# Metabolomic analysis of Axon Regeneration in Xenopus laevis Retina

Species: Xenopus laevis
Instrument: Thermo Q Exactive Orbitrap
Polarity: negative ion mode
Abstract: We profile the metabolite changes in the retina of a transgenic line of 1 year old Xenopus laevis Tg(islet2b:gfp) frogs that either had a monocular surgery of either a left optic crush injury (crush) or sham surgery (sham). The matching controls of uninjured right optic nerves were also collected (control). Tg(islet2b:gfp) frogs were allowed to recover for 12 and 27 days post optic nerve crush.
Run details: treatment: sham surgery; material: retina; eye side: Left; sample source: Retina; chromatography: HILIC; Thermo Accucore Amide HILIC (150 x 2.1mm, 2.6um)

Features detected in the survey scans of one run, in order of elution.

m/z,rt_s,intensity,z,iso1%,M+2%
142.909,871,1.3e4,-,-,-
129.975,871,1.2e4,-,-,-
186.103,871,1.1e4,-,-,-
209.833,871,1.1e4,-,-,-
146.965,871,9.1e3,-,-,-
124.006,871,7.8e3,-,-,-
177.844,871,6.1e3,-,-,-
240.005,871,6.0e3,-,-,-
179.841,871,5.9e3,-,-,-
197.038,871,5.8e3,-,-,-
196.946,871,5.1e3,-,-,-
158.846,871,5.0e3,-,-,-
199.035,871,4.7e3,-,-,-
206.012,871,4.5e3,-,-,-
162.902,871,4.4e3,-,-,-
441.682,871,4.4e3,-,-,-
121.943,871,4.4e3,-,-,-
166.836,871,4.2e3,-,-,-
213.970,871,3.8e3,-,-,-
137.891,871,3.6e3,-,-,-
262.976,871,3.5e3,-,-,-
258.991,871,3.3e3,-,-,-
157.862,871,3.2e3,-,-,-
284.081,871,3.2e3,-,-,-
282.067,871,2.9e3,-,-,-
307.990,871,2.8e3,-,-,-
330.964,871,2.8e3,-,-,-
164.899,871,2.8e3,-,-,-
339.200,871,2.6e3,-,-,-
146.031,871,2.5e3,-,-,-
231.071,871,2.5e3,-,-,-
252.109,871,2.3e3,-,-,-
240.064,871,2.3e3,-,-,-
179.840,871,2.1e3,-,-,-
158.883,871,2.0e3,-,-,-
221.852,872,4.1e4,-,-,-
136.862,872,3.9e4,-,-,-
205.839,872,3.5e4,-,-,-
207.836,872,3.4e4,-,-,-
123.901,872,2.8e4,-,-,-
116.927,872,2.7e4,-,-,-
159.844,872,2.5e4,-,-,-
144.923,872,2.5e4,-,-,-
128.959,872,2.4e4,-,-,-
92.006,872,2.3e4,-,-,-
161.841,872,2.3e4,-,-,-
92.927,872,2.2e4,-,-,-
167.836,872,2.1e4,-,-,-
259.816,872,2.1e4,-,-,-
180.972,872,2.0e4,-,-,-
148.007,872,2.0e4,-,-,-
140.912,872,1.9e4,-,-,-
169.833,872,1.8e4,-,-,-
381.160,872,1.8e4,1,23,33
190.894,872,1.7e4,-,-,-
127.000,872,1.7e4,-,-,-
286.081,872,1.6e4,-,-,-
119.034,872,1.6e4,-,-,-
167.931,872,1.5e4,-,-,-
94.924,872,1.5e4,-,-,-
136.861,872,1.4e4,-,-,-
421.227,872,1.4e4,-,-,-
166.915,872,1.3e4,-,-,-
119.946,872,1.3e4,-,-,-
102.956,872,1.1e4,-,-,-
214.135,872,1.1e4,-,-,-
125.899,872,1.1e4,-,-,-
248.961,872,1.0e4,-,-,-
155.865,872,1.0e4,-,-,-
115.920,872,1.0e4,-,-,-
200.119,872,9.9e3,-,-,-
116.003,872,8.3e3,-,-,-
108.901,872,8.2e3,-,-,-
93.007,872,8.1e3,-,-,-
163.838,872,7.8e3,-,-,-
125.898,872,7.4e3,-,-,-
168.912,872,7.2e3,-,-,-
150.886,872,6.7e3,-,-,-
173.084,872,6.6e3,-,-,-
250.112,872,6.5e3,-,-,-
118.930,872,6.5e3,-,-,-
184.019,872,6.4e3,-,-,-
138.859,872,6.2e3,-,-,-
280.070,872,6.1e3,-,-,-
155.873,872,5.9e3,-,-,-
256.994,872,5.8e3,-,-,-
171.831,872,5.7e3,-,-,-
230.007,872,5.5e3,-,-,-
118.000,872,5.4e3,-,-,-
166.834,872,5.3e3,-,-,-
152.883,872,5.3e3,-,-,-
110.898,872,5.2e3,-,-,-
194.988,872,5.1e3,-,-,-
236.096,872,4.9e3,-,-,-
215.032,872,4.8e3,-,-,-
222.080,872,4.7e3,-,-,-
231.932,872,4.7e3,-,-,-
169.863,872,4.6e3,-,-,-
439.685,872,4.5e3,-,-,-
316.948,872,4.4e3,-,-,-
242.002,872,4.3e3,-,-,-
144.034,872,4.3e3,-,-,-
278.073,872,4.2e3,-,-,-
171.830,872,4.2e3,-,-,-
91.001,872,4.1e3,-,-,-
211.973,872,4.0e3,-,-,-
169.928,872,3.9e3,-,-,-
158.938,872,3.9e3,-,-,-
254.997,872,3.9e3,-,-,-
325.185,872,3.9e3,-,-,-
70.945,872,3.7e3,-,-,-
150.941,872,3.4e3,-,-,-
72.942,872,3.2e3,-,-,-
264.935,872,3.2e3,-,-,-
171.860,872,2.9e3,-,-,-
145.949,872,2.9e3,-,-,-
120.927,872,2.8e3,-,-,-
126.935,872,2.7e3,-,-,-
169.873,872,2.6e3,-,-,-
156.886,872,2.6e3,-,-,-
163.988,872,2.6e3,-,-,-
192.891,872,2.6e3,-,-,-
209.061,872,2.6e3,-,-,-
89.023,872,2.5e3,-,-,-
298.097,872,2.4e3,-,-,-
443.678,872,2.3e3,-,-,-
179.902,872,2.2e3,-,-,-
96.986,872,2.2e3,-,-,-
238.093,872,2.2e3,-,-,-
232.109,872,1.7e3,-,-,-
105.959,872,1.7e3,-,-,-
87.721,872,1.5e3,-,-,-
171.870,872,1.4e3,-,-,-
164.836,873,1.4e4,-,-,-
160.841,877,3.5e4,-,-,-
134.865,877,3.1e4,-,-,-
255.822,877,3.0e4,-,-,-
257.819,877,2.8e4,-,-,-
136.862,877,1.8e4,-,-,-
207.836,877,1.6e4,-,-,-
219.855,877,1.5e4,-,-,-
205.839,877,1.5e4,-,-,-
198.808,877,1.5e4,-,-,-
148.006,877,1.3e4,-,-,-
153.868,877,1.3e4,-,-,-
221.852,877,1.2e4,-,-,-
190.894,877,1.0e4,-,-,-
259.816,877,1.0e4,-,-,-
136.861,877,9.0e3,-,-,-
164.835,877,8.8e3,-,-,-
162.842,877,7.7e3,-,-,-
87.721,879,1.8e3,-,-,-
92.006,880,1.3e4,-,-,-
92.927,880,1.2e4,-,-,-
93.007,880,7.0e3,-,-,-
91.001,880,4.5e3,-,-,-
92.006,884,3.8e4,-,-,-
193.815,884,3.4e4,-,-,-
160.841,884,3.1e4,-,-,-
92.927,884,2.7e4,-,-,-
136.891,884,2.6e4,-,-,-
257.819,884,2.5e4,-,-,-
128.959,884,2.3e4,-,-,-
255.822,884,2.3e4,-,-,-
94.924,884,2.1e4,-,-,-
219.855,884,1.9e4,-,-,-
221.852,884,1.9e4,-,-,-
258.047,884,1.8e4,-,-,-
107.993,884,1.7e4,-,-,-
102.956,884,1.6e4,-,-,-
119.034,884,1.5e4,-,-,-
94.989,884,1.4e4,-,-,-
167.931,884,1.4e4,-,-,-
205.839,884,1.4e4,-,-,-
93.007,884,1.4e4,-,-,-
159.844,884,1.3e4,-,-,-
140.912,884,1.3e4,-,-,-
123.901,884,1.2e4,-,-,-
421.227,884,1.1e4,-,-,-
182.022,884,1.1e4,-,-,-
116.003,884,1.0e4,-,-,-
164.835,884,9.9e3,-,-,-
119.946,884,9.8e3,-,-,-
162.842,884,8.5e3,-,-,-
164.839,884,7.3e3,-,-,-
118.000,884,7.1e3,-,-,-
108.901,884,7.1e3,-,-,-
127.000,884,6.9e3,-,-,-
248.961,884,6.6e3,-,-,-
223.849,884,6.1e3,-,-,-
209.833,884,6.1e3,-,-,-
155.865,884,5.6e3,-,-,-
236.096,884,5.4e3,-,-,-
256.994,884,4.8e3,-,-,-
130.956,884,4.7e3,-,-,-
144.034,884,4.3e3,-,-,-
192.891,884,3.9e3,-,-,-
137.008,884,3.6e3,-,-,-
115.003,884,2.5e3,-,-,-
204.871,884,2.0e3,-,-,-
